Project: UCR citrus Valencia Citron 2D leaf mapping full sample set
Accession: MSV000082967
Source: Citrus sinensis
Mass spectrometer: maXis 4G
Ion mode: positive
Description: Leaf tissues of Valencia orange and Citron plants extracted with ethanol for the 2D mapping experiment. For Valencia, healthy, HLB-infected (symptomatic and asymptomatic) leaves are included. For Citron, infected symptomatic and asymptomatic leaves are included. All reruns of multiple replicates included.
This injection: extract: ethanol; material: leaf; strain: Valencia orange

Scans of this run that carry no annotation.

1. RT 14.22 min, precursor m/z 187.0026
mz: 87.968, 95.060, 116.952, 117.954, 118.964, 121.968, 131.958, 132.950, 145.958, 146.057, 162.994, 163.964, 163.989, 164.993, 165.979, 169.081, 172.986, 173.983, 183.101
RA: 13, 13, 31, 17, 17, 12, 9, 9, 13, 15, 26, 9, 100, 15, 11, 11, 15, 30, 11

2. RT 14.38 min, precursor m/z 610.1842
mz: 147.065, 149.038, 167.055, 221.085, 225.040, 239.096, 240.092, 267.000, 281.051, 283.032, 285.010, 286.010, 287.004, 299.060, 300.061, 301.059, 344.969, 355.068, 356.073, 357.066, 358.071, 371.095, 373.082, 384.954, 400.990, 402.966, 415.032, 416.049, 417.036, 419.001, 419.999, 420.995, 421.990, 577.119, 578.129, 610.185
RA: 4, 4, 6, 10, 3, 13, 5, 5, 15, 3, 13, 4, 3, 24, 7, 4, 3, 71, 19, 13, 5, 5, 4, 3, 3, 4, 9, 3, 3, 6, 4, 2, 3, 6, 3, 100

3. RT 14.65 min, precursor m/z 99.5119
mz: 79.000, 88.003, 92.003, 97.009, 98.008
RA: 48, 67, 17, 100, 72

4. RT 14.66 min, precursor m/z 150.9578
mz: 84.935, 105.963, 107.960, 108.962, 115.964, 118.966, 123.965, 127.955, 132.953, 133.964, 140.961, 144.950
RA: 6, 100, 42, 18, 6, 6, 14, 5, 4, 9, 6, 8

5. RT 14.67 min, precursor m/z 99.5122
mz: 76.931, 77.996, 78.999, 87.004, 88.004, 89.001, 90.005, 90.997, 92.983, 93.002, 97.009, 98.007
RA: 7, 5, 22, 6, 53, 14, 3, 6, 8, 9, 100, 43

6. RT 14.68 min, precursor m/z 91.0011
mz: 78.999, 79.997, 84.001, 88.004, 88.064, 89.002
RA: 34, 15, 5, 100, 4, 31

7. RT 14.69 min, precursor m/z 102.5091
mz: 74.937, 79.020, 81.996, 88.022, 89.020, 89.949, 90.000, 91.001, 91.030, 91.999, 94.007, 95.003, 97.029, 98.941, 99.007, 100.008, 101.006
RA: 5, 21, 12, 31, 4, 3, 5, 100, 6, 22, 6, 5, 6, 4, 10, 18, 12

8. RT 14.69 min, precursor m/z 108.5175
mz: 78.000, 80.931, 86.006, 87.004, 89.006, 89.083, 90.952, 93.017, 96.007, 97.009, 98.014, 98.947, 99.949
RA: 23, 15, 39, 100, 20, 16, 22, 9, 40, 17, 21, 25, 14

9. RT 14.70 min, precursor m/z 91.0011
mz: 75.924, 78.998, 79.017, 79.995, 80.928, 87.009, 88.003, 88.026, 89.002, 89.024, 89.104
RA: 4, 11, 7, 4, 3, 8, 100, 3, 20, 6, 6

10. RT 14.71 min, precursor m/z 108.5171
mz: 77.997, 80.928, 80.941, 82.063, 82.998, 86.003, 87.004, 95.031, 96.007, 96.993, 98.014, 98.953, 100.013
RA: 31, 6, 8, 12, 22, 29, 100, 8, 56, 16, 24, 7, 12

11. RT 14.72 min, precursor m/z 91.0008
mz: 78.997, 79.017, 80.985, 87.003, 88.005, 88.026, 89.000, 89.046
RA: 14, 25, 12, 12, 100, 12, 40, 9

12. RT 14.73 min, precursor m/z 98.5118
mz: 74.974, 78.998, 87.003, 88.005, 88.021, 89.962, 96.009, 97.009
RA: 23, 14, 100, 20, 16, 15, 66, 64

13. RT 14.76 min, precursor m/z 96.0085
mz: 82.054, 83.940, 92.999, 94.001
RA: 6, 8, 100, 10

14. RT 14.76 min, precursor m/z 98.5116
mz: 77.997, 78.998, 79.018, 87.005, 88.005, 89.968, 96.010, 97.010
RA: 12, 17, 10, 100, 16, 6, 84, 12

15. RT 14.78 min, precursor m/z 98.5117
mz: 78.999, 81.962, 86.001, 87.003, 88.001, 93.097, 96.009
RA: 8, 14, 15, 100, 11, 12, 40

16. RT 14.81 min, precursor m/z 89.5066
mz: 77.998, 86.006, 87.004, 87.031
RA: 23, 6, 100, 3

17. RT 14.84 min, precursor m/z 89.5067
mz: 77.998, 79.017, 82.996, 86.006, 87.004
RA: 10, 3, 9, 7, 100

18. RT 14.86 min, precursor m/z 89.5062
mz: 77.998, 82.996, 86.007, 87.004
RA: 23, 2, 6, 100

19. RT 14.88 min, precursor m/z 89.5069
mz: 77.999, 78.065, 82.996, 86.008, 87.004, 88.003
RA: 15, 3, 7, 8, 100, 4

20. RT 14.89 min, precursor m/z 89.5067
mz: 77.999, 79.000, 82.997, 86.006, 87.004
RA: 13, 2, 3, 13, 100

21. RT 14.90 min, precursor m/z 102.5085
mz: 77.018, 79.018, 87.861, 88.022, 88.058, 89.929, 97.022
RA: 15, 52, 7, 100, 7, 5, 14

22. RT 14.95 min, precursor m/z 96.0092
mz: 77.999, 78.993, 79.942, 82.001, 82.997, 86.005, 87.004, 88.003, 88.998, 89.962, 91.006, 96.010
RA: 32, 3, 2, 3, 12, 9, 100, 7, 3, 3, 6, 37

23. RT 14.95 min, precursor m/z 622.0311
mz: 125.985, 129.946, 132.039, 158.966, 204.976, 242.930, 243.941, 245.930, 246.915, 250.905, 250.938, 254.926, 267.942, 274.935, 290.906, 291.943, 292.918, 301.834, 309.961, 331.954, 335.961, 351.955, 433.987, 622.033
RA: 9, 12, 6, 16, 10, 9, 18, 8, 9, 13, 14, 11, 23, 8, 10, 8, 10, 15, 13, 7, 11, 7, 9, 100

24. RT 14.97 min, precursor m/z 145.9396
mz: 103.957, 103.998, 105.953, 121.966, 122.969, 123.938, 123.964, 128.933, 131.961, 133.958, 144.098
RA: 5, 4, 4, 100, 5, 2, 35, 3, 31, 14, 2

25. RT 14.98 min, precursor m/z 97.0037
mz: 77.000, 77.999, 79.998, 82.993, 86.006, 87.004, 88.004, 90.952
RA: 4, 15, 4, 3, 6, 100, 6, 4

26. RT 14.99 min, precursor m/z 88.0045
mz: 81.933, 82.996, 86.006
RA: 69, 77, 100

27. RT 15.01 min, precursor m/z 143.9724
mz: 90.947, 104.010, 107.950, 113.966, 116.989, 117.945, 121.966, 122.013, 122.968, 123.965, 131.962, 133.959
RA: 4, 5, 6, 4, 4, 6, 100, 5, 4, 14, 46, 8

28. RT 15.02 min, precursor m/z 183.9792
mz: 88.915, 88.935, 96.970, 97.967, 98.974, 100.946, 102.970, 107.950, 112.958, 113.964, 115.927, 115.943, 116.931, 116.971, 118.942, 123.086, 129.944, 129.958, 130.942, 130.964, 131.972, 136.946, 140.967, 141.918, 141.957, 146.977, 148.990, 158.015, 159.968, 162.988, 177.976
RA: 7, 3, 6, 11, 9, 13, 8, 5, 7, 35, 5, 9, 8, 6, 6, 6, 6, 7, 9, 6, 5, 7, 5, 8, 100, 6, 5, 11, 24, 8, 12

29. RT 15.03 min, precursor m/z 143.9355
mz: 74.936, 84.930, 89.941, 97.968, 99.934, 104.949, 112.957, 113.959, 115.959, 117.835, 118.941, 121.966, 130.968, 131.963, 132.958, 133.959, 136.957, 138.019, 141.977
RA: 8, 5, 6, 7, 5, 4, 8, 11, 5, 5, 4, 100, 7, 34, 11, 15, 11, 6, 5
